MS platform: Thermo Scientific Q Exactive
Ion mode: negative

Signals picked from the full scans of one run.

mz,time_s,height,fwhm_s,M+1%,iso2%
497.971,607,3.1e4,22,-,-
378.012,608,8.4e4,18,-,-
442.017,608,5.1e4,10,-,-
399.994,608,4.9e4,24,-,-
241.961,608,3.0e4,5,-,-
159.965,608,3.3e5,35,-,-
194.030,608,2.5e5,20,-,-
140.964,608,1.3e5,2,-,-
244.084,608,5.0e4,26,-,-
97.000,609,2.4e5,9,-,-
141.070,609,1.9e5,15,-,-
105.955,609,3.5e4,7,-,-
169.046,610,1.3e5,24,20,-
380.543,610,6.9e4,10,-,-
83.049,610,4.4e4,28,-,-
155.063,610,2.9e4,47,-,-
156.998,610,8.5e4,8,-,-
259.022,610,7.3e4,7,-,-
252.924,610,5.6e4,34,-,-
324.083,610,4.6e4,27,-,-
362.039,610,4.4e4,25,-,-
475.989,610,4.2e4,17,-,-
189.040,611,3.4e4,61,-,-
190.935,611,5.0e4,14,-,-
167.973,611,3.0e4,14,-,-
165.041,612,3.2e4,145,-,-
105.955,614,3.5e4,8,-,-
402.995,614,1.4e5,12,-,-
190.936,614,4.6e4,6,-,-
83.001,614,4.1e4,6,-,-
114.020,615,5.1e4,16,-,-
155.874,615,3.7e4,181,-,-
240.977,617,3.7e4,11,-,-
78.937,617,7.0e4,7,-,-
241.960,617,3.2e4,5,-,-
140.964,619,1.9e5,4,-,-
156.998,619,9.2e4,7,-,-
136.863,619,2.9e4,18,-,-
96.960,619,3.2e5,4,-,-
179.038,621,1.9e5,52,-,-
140.963,621,1.9e5,4,-,-
83.001,621,4.4e4,13,-,-
154.940,621,3.0e4,13,-,-
120.987,621,2.9e4,42,-,-
96.960,622,2.7e5,7,-,-
141.071,623,1.9e5,11,-,-
97.000,623,1.6e5,12,-,-
78.981,623,6.6e4,4,-,-
105.955,623,3.8e4,5,-,-
191.105,623,3.3e4,26,-,-
140.963,625,1.9e5,7,-,-
78.936,625,5.9e4,8,-,-
190.935,625,3.1e4,12,-,-
78.981,627,6.2e4,12,-,-
78.937,627,4.6e4,11,-,-
140.963,627,1.7e5,4,-,-
97.000,627,1.1e5,5,-,-
652.171,627,3.3e4,7,-,-
96.939,629,1.4e5,4,-,-
156.998,629,9.3e4,7,-,-
217.108,629,2.9e4,43,-,-
105.955,630,3.3e4,9,-,-
156.998,632,9.2e4,3,-,-
159.939,633,5.1e4,21,-,-
334.026,633,9.6e4,8,26,-
742.068,634,2.5e5,8,20,-
667.064,634,2.0e5,10,26,47
333.029,634,1.7e5,11,22,-
160.935,634,1.1e5,29,-,-
306.067,634,3.7e4,9,-,-
136.892,634,3.3e4,31,-,-
134.866,635,3.8e4,173,-,-
132.868,635,1.0e5,173,-,-
134.865,636,6.7e4,169,-,-
96.939,637,1.1e5,5,-,-
83.001,637,3.9e4,11,-,-
105.955,637,3.6e4,6,-,-
195.906,637,7.0e4,45,-,-
633.126,637,5.8e4,12,28,-
388.541,637,3.0e4,10,-,-
613.151,637,2.9e4,8,-,-
156.998,638,9.1e4,6,-,-
236.953,638,3.7e4,37,-,-
96.939,638,1.1e5,10,-,-
306.040,638,2.9e4,15,-,-
140.963,639,1.9e5,10,-,-
402.011,641,2.9e4,21,-,-
217.108,642,2.9e4,19,-,-
97.000,643,1.2e5,16,-,-
156.998,643,8.7e4,7,-,-
481.977,643,5.9e4,22,-,-
423.030,644,8.5e4,19,-,-
105.955,645,3.0e4,13,-,-
97.001,645,9.1e4,6,-,-
141.071,647,1.7e5,6,-,-
83.050,647,3.3e4,7,-,-
140.964,648,1.8e5,3,-,-
96.939,648,8.7e4,7,-,-
156.998,648,8.6e4,5,-,-
141.071,652,1.9e5,13,-,-
